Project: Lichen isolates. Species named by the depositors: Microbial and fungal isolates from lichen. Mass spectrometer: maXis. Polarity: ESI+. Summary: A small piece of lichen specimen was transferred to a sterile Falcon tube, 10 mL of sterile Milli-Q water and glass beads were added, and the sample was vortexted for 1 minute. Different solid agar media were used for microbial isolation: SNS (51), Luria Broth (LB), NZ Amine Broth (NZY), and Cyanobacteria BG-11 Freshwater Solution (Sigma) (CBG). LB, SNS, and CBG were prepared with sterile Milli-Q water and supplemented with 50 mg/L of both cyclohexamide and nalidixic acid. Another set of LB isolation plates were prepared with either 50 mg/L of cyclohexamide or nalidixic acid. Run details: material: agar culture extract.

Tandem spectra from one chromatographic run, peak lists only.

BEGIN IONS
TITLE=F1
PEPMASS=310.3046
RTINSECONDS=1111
268.3000 100
269.2981 27
308.1622 25
226.2150 24
268.2627 19
229.1289 17
149.0166 16
170.1513 16
254.2448 16
182.8524 15
267.3047 15
111.1173 15
295.1985 15
290.1725 14
171.1236 14
212.1959 13
112.1172 13
128.1429 13
246.3116 12
184.1654 12
187.1569 12
296.7155 12
304.0667 12
137.0340 12
170.1901 12
225.2260 12
270.3056 12
294.7234 12
END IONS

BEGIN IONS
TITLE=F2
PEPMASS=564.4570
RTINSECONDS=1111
561.4240 100
562.4224 23
217.1098 11
548.0555 9
284.3105 8
421.3904 8
562.3499 8
455.4541 7
562.8741 7
405.1294 7
502.9539 7
547.4473 7
560.4307 7
142.9756 7
205.1920 7
419.9861 7
548.5636 7
233.1475 7
492.2316 6
475.9978 6
471.8727 6
503.3379 6
192.1345 6
336.1896 6
299.2504 6
227.0818 5
457.2442 5
544.3528 5
END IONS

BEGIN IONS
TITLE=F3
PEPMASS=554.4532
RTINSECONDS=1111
537.4351 100
554.4597 67
538.4310 42
552.4163 29
133.0993 24
221.1611 21
353.8455 21
551.3174 21
287.7027 21
313.2738 21
177.1274 20
137.9699 18
175.0988 18
297.9476 18
503.4227 17
511.9842 17
299.2993 17
539.4044 17
195.1313 17
117.0901 16
211.2376 16
495.4960 16
46.9639 16
328.1910 16
458.7819 16
177.1089 16
222.0085 16
299.2618 16
END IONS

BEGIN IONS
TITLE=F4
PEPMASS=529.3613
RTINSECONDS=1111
526.5123 100
144.0725 95
265.9462 95
527.4569 88
486.3672 86
527.3104 85
347.1086 81
428.7770 81
124.1103 80
469.3640 80
260.9388 78
283.2636 75
416.9242 68
473.3136 68
484.3763 68
501.9144 68
466.3761 66
469.4157 66
527.3995 66
270.2878 63
333.2291 63
526.3680 63
386.4250 61
311.9330 59
365.0490 59
525.8395 53
END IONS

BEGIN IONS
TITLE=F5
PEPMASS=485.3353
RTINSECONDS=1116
482.3567 100
271.1091 64
441.2875 56
482.8221 48
389.2116 47
253.1525 43
442.3100 42
454.3203 42
375.2229 41
482.3062 39
483.2999 39
482.4384 37
457.3672 35
242.1092 34
209.0273 33
474.5005 33
129.9878 32
199.0852 32
346.1337 32
463.7060 31
235.1911 30
269.8553 29
270.1145 29
278.1578 29
334.2470 29
404.8687 29
482.1226 29
175.0276 28
END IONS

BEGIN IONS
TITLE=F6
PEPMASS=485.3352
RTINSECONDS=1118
483.3603 100
482.3645 90
442.2961 73
242.1141 54
271.1140 44
441.2986 43
443.2991 38
210.0847 33
313.1924 33
482.2906 33
347.1045 32
467.2529 32
439.1797 31
444.8499 31
358.8535 30
407.3474 30
464.4519 30
172.1116 30
482.4153 30
186.2348 29
358.3598 29
386.2334 29
415.2754 29
129.9904 28
425.3708 28
173.0870 28
477.1400 27
483.4389 27
END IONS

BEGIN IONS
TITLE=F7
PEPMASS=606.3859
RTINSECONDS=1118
606.3943 100
603.9123 17
603.4074 13
173.0795 12
604.3998 11
475.2854 9
438.7752 7
184.0766 7
300.2432 7
339.2685 6
351.1397 6
338.7341 6
341.2922 6
305.1606 6
455.2715 6
466.3584 6
603.6154 6
604.3295 6
436.3063 6
291.1122 5
334.2214 5
328.3490 5
562.9869 5
596.3900 5
283.0958 5
315.1540 5
336.2039 5
569.3141 5
END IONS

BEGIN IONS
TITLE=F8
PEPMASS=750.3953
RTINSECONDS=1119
709.3786 100
710.3781 62
711.3766 53
712.3778 41
563.4459 18
713.3810 18
210.9948 15
696.3498 12
185.1255 12
639.3176 12
336.9268 11
184.0843 11
695.3503 11
549.3558 10
709.2702 10
636.5877 9
145.0511 9
564.5086 9
630.6057 9
209.0733 9
229.0112 9
206.1938 8
265.1512 8
302.2065 8
400.7181 8
147.9565 8
291.2072 8
273.0921 8
END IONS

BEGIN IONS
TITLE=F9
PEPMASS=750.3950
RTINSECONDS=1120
709.3745 100
710.3791 42
711.3771 40
712.3846 16
693.3201 10
442.2948 9
695.3544 8
713.5008 8
206.1365 8
748.5100 8
185.0739 8
360.2422 7
367.2764 7
157.0999 7
335.2044 7
610.9528 7
611.5482 7
265.1964 6
123.1231 6
343.1699 6
694.3844 6
709.2750 6
385.2102 6
431.2899 6
441.2808 6
299.2540 6
247.1960 6
429.2751 6
END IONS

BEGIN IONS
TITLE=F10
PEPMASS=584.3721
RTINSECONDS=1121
584.3784 100
581.4126 13
254.1481 8
217.1069 8
318.0300 8
563.6158 7
333.1674 7
582.4144 7
207.1182 7
229.0205 7
582.3200 6
581.8995 6
327.2790 6
304.8341 6
333.1928 6
299.3027 6
568.4601 6
582.5794 6
459.2680 6
516.0862 5
501.3660 5
541.4122 5
417.1884 5
501.3259 5
548.4926 5
121.0669 5
END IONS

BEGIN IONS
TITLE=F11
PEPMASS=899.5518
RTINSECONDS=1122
896.5828 100
895.6175 89
563.4594 77
897.5958 63
762.9944 52
160.9806 45
226.9526 41
407.2993 40
397.1998 39
896.7035 39
192.9408 38
362.9070 38
137.1038 37
197.1158 37
510.9893 37
357.1288 35
482.3776 35
838.8026 34
139.0027 34
363.2432 34
163.0479 32
413.3794 32
547.3750 32
364.1669 31
437.1966 31
737.5295 31
896.6462 31
399.2096 30
END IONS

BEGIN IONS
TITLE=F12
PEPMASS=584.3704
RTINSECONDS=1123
584.3784 100
582.3970 14
581.9055 5
532.9518 3
530.5055 3
571.8057 3
144.0796 2
279.2245 2
581.7339 2
543.4798 2
573.3933 2
321.1469 2
581.6044 2
235.1301 2
362.2401 2
147.0694 2
421.2432 2
150.1192 2
582.6656 2
223.2527 2
544.4361 2
356.0165 2
379.9648 2
253.2159 2
322.9793 2
329.2479 2
382.2924 2
461.2706 2
END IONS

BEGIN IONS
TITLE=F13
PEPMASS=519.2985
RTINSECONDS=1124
517.4194 100
516.3893 76
238.1122 62
253.0322 62
236.9680 59
270.2807 59
371.1857 59
459.2593 59
459.3830 58
224.8347 54
224.0654 52
517.2825 52
302.6902 51
517.3646 51
161.0943 50
299.0685 50
393.2470 50
477.3126 50
480.2148 50
63.0498 46
291.9279 46
380.2675 46
445.3541 46
363.9202 45
415.0526 45
437.3341 45
444.7032 45
516.4467 41
END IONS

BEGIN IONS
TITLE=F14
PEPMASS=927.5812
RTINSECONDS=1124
923.0190 100
385.2384 96
924.0010 72
739.5421 70
387.1842 67
381.3123 61
676.9622 58
328.1977 56
925.4103 51
413.3056 50
385.1724 48
295.1334 47
892.2653 47
564.4349 46
221.1373 45
397.1841 45
431.3566 45
816.5626 45
384.8886 43
910.2329 43
454.2017 42
402.2858 41
593.5648 41
703.4095 40
649.2657 39
678.9834 39
393.2707 38
441.1719 38
END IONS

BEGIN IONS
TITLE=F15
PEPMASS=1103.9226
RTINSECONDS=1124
563.4612 100
564.4632 29
1101.7511 14
1100.6538 10
565.4668 10
1099.6377 8
566.4638 7
666.1460 6
941.6292 6
455.2033 6
497.5093 6
233.9763 5
437.2467 5
1103.9290 5
402.0343 5
893.7106 5
217.0950 5
516.6965 5
561.2224 5
563.2990 5
1102.0912 5
564.5421 4
325.3912 4
1018.9324 4
563.3610 4
616.0018 4
817.3420 4
258.1098 4
END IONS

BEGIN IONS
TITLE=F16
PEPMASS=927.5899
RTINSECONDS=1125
927.6028 100
922.9904 14
299.2513 14
381.3049 11
765.5266 11
925.5964 11
272.1953 11
47.9636 10
382.3355 10
393.1605 10
342.2752 10
923.0273 10
923.9963 10
924.6121 10
223.1429 9
283.1465 9
44.9041 8
925.7231 8
207.2071 8
281.0471 8
924.7491 8
388.8509 8
496.3606 8
563.4554 8
255.8295 8
603.5381 8
261.1351 8
383.2000 8
END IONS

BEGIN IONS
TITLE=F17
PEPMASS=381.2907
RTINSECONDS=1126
381.2950 100
379.2358 12
284.2871 9
370.7717 7
379.2069 6
270.1563 6
171.1183 5
260.1227 5
173.0740 5
216.1722 5
222.9673 5
365.2352 5
200.1088 5
87.9165 4
361.2142 4
250.8618 4
115.0188 4
147.9228 4
285.2938 4
184.1250 4
292.1865 4
337.2487 4
339.1631 4
270.8372 4
339.0275 4
366.7126 4
204.0843 4
207.1152 4
END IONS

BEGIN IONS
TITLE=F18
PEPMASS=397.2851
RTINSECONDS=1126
397.2898 100
357.1553 11
359.0801 9
289.7454 8
368.4107 8
214.1839 7
395.2254 7
394.2102 7
260.9323 6
204.1895 6
311.0547 6
321.3253 6
262.1265 6
395.2751 6
173.0845 6
367.6928 5
END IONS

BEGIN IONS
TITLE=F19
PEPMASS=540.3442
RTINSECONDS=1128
540.3510 100
441.2978 22
299.2563 17
300.2573 12
523.4683 12
301.2509 10
297.2946 8
538.3698 8
300.1465 7
282.3038 7
527.9315 7
210.1163 7
312.1891 7
325.0892 7
537.4175 7
220.1023 7
199.1243 7
496.3240 7
481.5017 7
125.1299 7
529.3914 7
282.2780 6
173.0764 6
382.2997 6
537.9233 6
215.1460 6
272.2013 6
491.4627 6
END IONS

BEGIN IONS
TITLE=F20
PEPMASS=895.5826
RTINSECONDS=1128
895.5941 100
415.3078 23
475.3040 19
373.2489 18
421.2344 18
267.9392 17
469.2640 16
455.2664 15
572.2334 15
466.1303 14
520.3081 14
353.2311 14
265.9652 14
337.1336 13
388.2654 13
200.1198 13
362.2131 12
871.0945 12
885.7538 12
151.1451 12
398.2871 12
455.2961 12
466.3735 12
481.3663 12
534.9610 12
356.2639 11
459.3526 11
669.6069 11
END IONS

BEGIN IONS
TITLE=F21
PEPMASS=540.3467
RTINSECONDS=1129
540.3526 100
299.2562 18
300.2696 9
441.3085 9
523.4680 8
177.1059 6
193.1370 6
529.3586 6
97.1046 6
169.9510 5
173.0764 5
417.2406 5
538.3494 5
186.1260 5
264.0309 5
509.2667 5
137.1340 4
344.7720 4
171.1337 4
329.1716 4
455.3174 4
417.7611 4
518.2715 4
520.4307 4
529.8632 4
258.9968 4
408.3360 4
229.1858 4
END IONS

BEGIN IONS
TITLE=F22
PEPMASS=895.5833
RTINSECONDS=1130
895.5914 100
893.6381 35
893.8367 32
123.1186 30
371.7222 29
427.1416 27
833.5068 27
231.0860 26
328.0314 25
893.5726 24
109.0278 23
395.2898 23
221.0779 22
352.9020 22
563.4683 22
869.5737 22
237.1147 22
631.3102 22
355.2540 21
401.2799 21
463.3627 21
550.5877 21
469.3033 21
109.1047 20
465.3671 20
466.3733 20
482.3669 20
560.3449 20
END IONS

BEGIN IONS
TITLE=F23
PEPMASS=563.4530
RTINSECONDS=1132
560.3889 100
561.4494 81
561.3903 78
427.5128 72
480.9395 65
466.4021 62
497.3810 60
281.3074 56
218.1199 55
239.2379 55
475.4987 55
478.4112 55
561.3313 55
291.8738 50
507.2350 49
149.1309 46
184.0684 46
519.3925 46
560.4639 46
299.2513 45
339.1487 45
218.0435 44
544.4784 42
329.2482 41
522.2815 41
561.0861 41
560.5156 36
455.3077 35
END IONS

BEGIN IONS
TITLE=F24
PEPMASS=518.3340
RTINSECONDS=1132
515.4045 100
515.3538 76
515.8784 68
232.1185 58
207.1355 50
507.8494 50
206.9751 48
304.7370 47
516.3737 47
342.1868 45
343.1669 45
437.2554 44
177.1037 43
447.9125 43
498.2603 43
516.5220 42
316.1552 41
450.2023 41
174.1126 40
514.3606 40
473.1146 39
498.8958 38
381.2916 37
498.3358 36
323.2694 35
455.3014 35
270.3104 34
353.2842 33
END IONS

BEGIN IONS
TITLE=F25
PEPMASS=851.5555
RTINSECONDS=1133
851.5670 100
563.4683 18
167.0525 12
847.6293 12
821.0399 12
282.2094 11
540.2833 10
243.9371 10
556.2687 10
536.9850 9
659.5259 9
355.0598 9
564.4721 9
811.9628 9
418.2015 9
422.3022 9
735.0515 9
743.9390 9
715.2260 9
183.0625 8
253.0610 8
407.1954 8
441.2852 8
455.2874 8
480.4202 8
217.1084 8
305.1263 8
455.8537 8
END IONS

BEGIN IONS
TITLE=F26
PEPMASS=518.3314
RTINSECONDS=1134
516.3594 100
515.3596 52
477.3061 38
311.9262 34
219.1471 30
457.3636 29
223.0657 28
232.1272 27
225.1186 26
237.1153 25
63.0325 24
142.9757 24
507.8468 23
515.8674 22
316.1588 22
475.9677 22
507.3470 22
167.0731 21
381.2855 21
391.2488 21
175.1147 20
276.1634 20
356.8623 20
333.1857 20
358.6619 20
161.0187 19
371.1669 19
396.8712 19
END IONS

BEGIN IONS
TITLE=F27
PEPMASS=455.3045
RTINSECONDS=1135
452.3126 100
245.2755 78
452.2335 77
364.3608 74
237.1150 73
437.3924 70
257.1075 65
367.2693 63
448.9658 63
146.1175 62
340.2673 61
270.1596 59
327.1348 58
429.1849 57
172.0099 54
189.1006 53
186.0991 51
87.8791 50
452.4684 50
244.2634 49
251.8495 49
329.1178 49
179.1810 47
452.5017 45
END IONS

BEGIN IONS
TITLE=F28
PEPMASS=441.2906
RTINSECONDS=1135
156.1436 100
401.2923 98
245.9648 88
386.1548 83
438.3986 80
195.1006 76
282.1758 76
217.1860 75
337.1280 70
400.0254 70
171.0766 68
400.3519 66
438.9840 66
329.1684 64
383.3205 64
395.8445 64
421.3660 64
276.2723 63
385.1815 63
399.2574 59
437.1218 59
357.1364 51
439.3663 44
438.2443 42
END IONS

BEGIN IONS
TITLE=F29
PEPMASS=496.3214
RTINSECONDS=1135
455.3126 100
456.3157 50
485.3470 44
494.5117 38
494.3154 35
373.2224 30
365.2086 27
494.3799 27
263.0489 26
210.1165 26
145.9924 25
429.8532 24
458.3299 23
477.3316 22
283.0759 22
428.2329 22
298.3255 21
317.2955 21
312.9250 20
357.2079 20
442.2596 20
485.8217 20
319.2165 20
434.1349 20
270.1596 19
373.7132 19
399.2495 19
108.0823 19
END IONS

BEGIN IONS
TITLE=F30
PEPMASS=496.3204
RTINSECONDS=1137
455.3104 100
485.3412 88
456.3174 76
494.5226 74
493.8043 68
118.1261 62
373.2059 55
486.8451 55
493.4484 55
98.0662 54
95.0872 53
271.3286 53
392.3157 51
257.2477 50
210.9828 49
382.2220 48
137.0990 47
288.8378 47
494.2953 47
464.5247 46
226.2514 45
396.4106 45
373.7090 43
374.2017 43
494.4193 43
441.2882 42
233.2232 41
423.3533 41
END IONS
